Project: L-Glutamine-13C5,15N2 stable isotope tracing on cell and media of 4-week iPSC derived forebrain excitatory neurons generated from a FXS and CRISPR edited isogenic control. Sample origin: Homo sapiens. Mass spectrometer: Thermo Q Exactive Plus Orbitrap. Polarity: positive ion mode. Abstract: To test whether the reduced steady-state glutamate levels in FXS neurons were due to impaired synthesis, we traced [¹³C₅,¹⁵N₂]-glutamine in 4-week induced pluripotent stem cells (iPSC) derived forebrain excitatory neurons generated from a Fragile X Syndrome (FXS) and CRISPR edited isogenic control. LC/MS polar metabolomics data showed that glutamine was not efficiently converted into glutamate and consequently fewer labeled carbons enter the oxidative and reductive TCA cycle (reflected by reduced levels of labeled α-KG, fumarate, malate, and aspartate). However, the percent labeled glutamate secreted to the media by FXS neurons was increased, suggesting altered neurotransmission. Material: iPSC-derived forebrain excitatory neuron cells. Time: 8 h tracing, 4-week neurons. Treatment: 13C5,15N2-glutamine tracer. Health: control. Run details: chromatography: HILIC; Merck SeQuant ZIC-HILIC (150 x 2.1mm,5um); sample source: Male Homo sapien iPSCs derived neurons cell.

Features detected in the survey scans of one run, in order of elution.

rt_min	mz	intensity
9.55	197.129	5.2e4
9.55	170.129	4.9e4
9.55	217.155	4.5e4
9.55	198.051	4.3e4
9.55	170.081	3.9e4
9.57	243.033	1.3e5
9.57	203.053	9.4e4
9.57	202.069	8.1e4
9.57	228.196	6.3e4
9.57	128.144	6.1e4
9.57	227.999	5.8e4
9.57	261.088	4.5e4
9.57	157.989	4.5e4
9.60	285.093	1.5e5
9.60	271.963	9.4e4
9.60	265.014	8.4e4
9.60	284.059	7.7e4
9.60	209.059	6.8e4
9.60	181.097	4.7e4
9.60	186.149	3.8e4
9.62	385.073	3.2e5
9.62	105.104	3.0e5
9.62	527.158	9.6e4
9.62	104.121	8.5e4
9.62	263.067	8.3e4
9.62	104.092	7.4e4
9.62	193.095	5.9e4
9.62	188.129	5.5e4
9.62	175.123	4.0e4
9.62	143.040	3.9e4
9.62	416.077	3.7e4
9.65	425.066	5.7e5
9.65	104.099	2.0e5
9.65	104.115	1.7e5
9.65	104.141	1.2e5
9.65	131.082	1.2e5
9.65	104.096	1.0e5
9.65	82.014	7.8e4
9.65	136.112	5.4e4
9.65	209.033	5.4e4
9.65	241.085	5.0e4
9.65	160.116	3.9e4
9.67	349.037	2.0e5
9.67	447.048	1.2e5
9.67	104.118	9.2e4
9.67	140.053	9.1e4
9.67	469.030	5.4e4
9.67	371.019	4.7e4
9.69	106.112	2.4e5
9.69	144.928	2.3e5
9.69	104.100	2.0e5
9.69	104.142	1.4e5
9.69	137.984	1.1e5
9.69	104.117	1.1e5
9.69	393.001	8.8e4
9.69	371.111	8.8e4
9.69	181.031	7.4e4
9.69	267.064	6.4e4
9.69	414.983	5.5e4
9.69	174.113	5.1e4
9.69	290.269	4.1e4
9.72	104.111	5.6e5
9.72	122.007	1.9e5
9.72	104.113	1.7e5
9.72	120.973	1.4e5
9.72	268.177	6.1e4
9.72	163.033	5.9e4
9.72	226.937	5.9e4
9.72	133.125	5.7e4
9.72	202.918	5.2e4
9.72	152.107	5.1e4
9.72	177.090	5.0e4
9.72	237.164	4.4e4
9.72	75.094	4.2e4
9.72	164.070	4.1e4
9.72	203.956	3.9e4
9.74	239.070	9.9e4
9.74	100.040	9.1e4
9.74	104.095	7.4e4
9.74	234.918	6.8e4
9.74	74.099	5.8e4
9.77	70.066	4.2e5
9.77	104.110	4.0e5
9.77	104.112	2.3e5
9.77	124.041	2.2e5
9.77	122.097	9.0e4
9.77	202.922	7.6e4
9.77	168.946	6.8e4
9.77	78.956	5.3e4
9.77	279.101	4.1e4
9.79	144.982	4.4e5
9.79	104.073	1.1e5
9.79	165.077	6.9e4
9.79	178.036	5.2e4
9.84	381.135	4.3e5
9.84	403.117	1.4e5
9.84	94.046	9.3e4
9.84	269.211	6.6e4
9.84	75.058	5.5e4
9.84	178.098	5.0e4
